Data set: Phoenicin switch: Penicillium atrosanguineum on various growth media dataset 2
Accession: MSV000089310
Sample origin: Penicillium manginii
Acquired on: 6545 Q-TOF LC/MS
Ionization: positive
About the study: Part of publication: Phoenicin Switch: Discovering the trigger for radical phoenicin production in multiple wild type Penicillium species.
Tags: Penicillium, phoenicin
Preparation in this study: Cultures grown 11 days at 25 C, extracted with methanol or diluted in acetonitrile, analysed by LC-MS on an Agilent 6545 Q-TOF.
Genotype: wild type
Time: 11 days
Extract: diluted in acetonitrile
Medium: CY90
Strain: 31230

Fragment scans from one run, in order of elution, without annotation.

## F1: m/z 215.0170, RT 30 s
mz_array = [82.064, 86.098, 86.957, 87.031, 98.026, 125.071, 141.102, 152.962, 169.070]
intensity_array = [16, 61, 33, 8, 48, 100, 28, 19, 7]

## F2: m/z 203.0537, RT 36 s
mz_array = [43.054, 111.009, 111.046, 145.085, 147.082, 153.060, 157.078, 171.068, 203.053]
intensity_array = [5, 11, 3, 6, 4, 5, 4, 2, 100]

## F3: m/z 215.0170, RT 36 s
mz_array = [69.070, 70.066, 83.012, 85.027, 95.060, 97.969, 99.045, 100.933, 125.070, 141.067, 151.052, 169.061, 169.076]
intensity_array = [3, 17, 16, 5, 11, 21, 14, 7, 100, 43, 32, 48, 19]

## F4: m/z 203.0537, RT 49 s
mz_array = [77.040, 83.050, 110.973, 183.072, 203.054]
intensity_array = [15, 17, 12, 5, 100]

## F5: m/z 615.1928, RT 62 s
mz_array = [152.071, 257.090, 301.078, 319.090]
intensity_array = [13, 16, 3, 100]

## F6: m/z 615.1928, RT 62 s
mz_array = [92.050, 124.076, 152.071, 257.090, 301.079, 319.091]
intensity_array = [2, 7, 100, 40, 3, 47]

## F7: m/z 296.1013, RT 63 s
mz_array = [82.030, 92.051, 109.053, 123.065, 124.056, 124.078, 150.056, 152.070, 153.082, 159.057, 167.081, 167.095, 168.084, 178.072, 194.084, 233.094, 234.100, 235.107, 237.082, 244.107, 250.091, 278.095, 296.101]
intensity_array = [5, 3, 8, 4, 2, 9, 12, 53, 2, 3, 24, 3, 25, 9, 3, 6, 5, 4, 3, 5, 7, 1, 100]

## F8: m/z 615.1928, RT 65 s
mz_array = [152.070, 257.089, 301.081, 319.090]
intensity_array = [16, 17, 3, 100]

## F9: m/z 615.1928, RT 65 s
mz_array = [92.050, 124.077, 152.070, 153.075, 160.037, 257.089, 275.103, 301.080, 319.089]
intensity_array = [3, 4, 100, 3, 2, 35, 2, 6, 42]

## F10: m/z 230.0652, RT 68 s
mz_array = [78.035, 92.047, 94.067, 110.977, 121.993, 149.933, 152.070, 230.065]
intensity_array = [14, 11, 10, 16, 21, 15, 21, 100]

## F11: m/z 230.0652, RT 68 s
mz_array = [55.936, 65.966, 67.039, 87.057, 93.058, 94.064, 94.982, 110.977, 121.992, 158.026, 175.012]
intensity_array = [17, 17, 19, 6, 29, 9, 7, 5, 100, 14, 30]

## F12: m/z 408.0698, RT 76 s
mz_array = [127.042, 204.935, 232.941, 270.045, 291.044, 311.834, 313.019, 380.073, 393.045, 408.069]
intensity_array = [9, 6, 5, 8, 11, 2, 8, 26, 4, 100]

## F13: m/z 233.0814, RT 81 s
mz_array = [127.955, 156.046, 156.081, 159.973, 186.991, 233.078]
intensity_array = [20, 23, 19, 10, 10, 100]

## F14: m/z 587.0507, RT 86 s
mz_array = [187.004, 220.068, 285.007, 313.002, 313.034, 314.126, 411.104, 543.129, 549.535, 559.055, 560.054, 569.037, 587.048]
intensity_array = [1, 2, 9, 39, 18, 2, 1, 1, 1, 2, 1, 8, 100]

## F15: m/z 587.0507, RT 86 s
mz_array = [56.965, 131.019, 137.062, 152.001, 173.061, 176.989, 185.994, 195.009, 200.986, 203.038, 213.022, 213.998, 219.065, 225.023, 225.990, 228.008, 229.017, 241.018, 247.059, 257.013, 258.010, 259.027, 266.997, 269.012, 285.005, 294.990, 313.002, 324.887, 349.037, 354.238, 403.074]
intensity_array = [16, 4, 6, 7, 10, 4, 5, 7, 11, 3, 12, 7, 3, 8, 11, 6, 97, 100, 8, 70, 11, 4, 5, 15, 66, 16, 95, 5, 4, 5, 5]

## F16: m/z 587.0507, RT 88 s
mz_array = [241.017, 275.054, 313.003, 314.008, 463.042, 489.049, 516.088, 543.129, 569.037, 587.049]
intensity_array = [4, 6, 51, 6, 2, 2, 3, 4, 5, 100]

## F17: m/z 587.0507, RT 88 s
mz_array = [219.064, 229.017, 241.017, 247.059, 257.012, 275.060, 285.008, 297.006, 313.001, 314.003, 345.977, 449.012, 559.053, 569.038, 587.047]
intensity_array = [2, 3, 8, 3, 5, 4, 15, 5, 100, 4, 2, 3, 5, 6, 25]

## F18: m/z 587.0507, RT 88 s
mz_array = [56.965, 69.034, 137.024, 176.988, 188.979, 191.000, 200.986, 213.024, 228.004, 229.017, 230.017, 239.004, 241.018, 254.000, 257.013, 257.152, 258.010, 269.012, 269.982, 285.008, 286.011, 294.990, 297.006, 313.001, 410.972, 521.030]
intensity_array = [43, 8, 14, 8, 8, 15, 20, 26, 12, 83, 7, 16, 100, 5, 38, 5, 6, 9, 10, 41, 8, 23, 17, 76, 5, 3]

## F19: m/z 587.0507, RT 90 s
mz_array = [229.022, 256.015, 275.054, 313.006, 587.051]
intensity_array = [3, 20, 15, 21, 100]

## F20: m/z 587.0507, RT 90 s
mz_array = [62.982, 215.072, 219.069, 241.019, 275.059, 285.008, 285.043, 297.010, 298.049, 313.005, 463.056, 587.043]
intensity_array = [14, 12, 15, 12, 8, 20, 3, 12, 13, 100, 9, 15]

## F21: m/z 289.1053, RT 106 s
mz_array = [43.016, 77.039, 184.068, 189.015, 190.046, 227.049, 233.078, 289.107]
intensity_array = [15, 26, 5, 17, 24, 10, 19, 100]

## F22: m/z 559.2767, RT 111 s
mz_array = [72.081, 120.082, 199.147, 214.071, 219.149, 247.145, 313.140, 346.213, 347.216, 364.225, 412.211, 426.066, 496.044, 497.061, 523.125, 527.099, 541.269, 559.275]
intensity_array = [6, 3, 3, 9, 7, 25, 27, 20, 1, 2, 1, 1, 2, 2, 1, 2, 2, 100]

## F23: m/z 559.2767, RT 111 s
mz_array = [72.081, 120.081, 168.069, 199.143, 214.070, 219.150, 220.158, 247.145, 248.146, 301.190, 313.140, 346.212, 559.278]
intensity_array = [53, 27, 3, 7, 23, 45, 3, 100, 3, 9, 56, 13, 6]
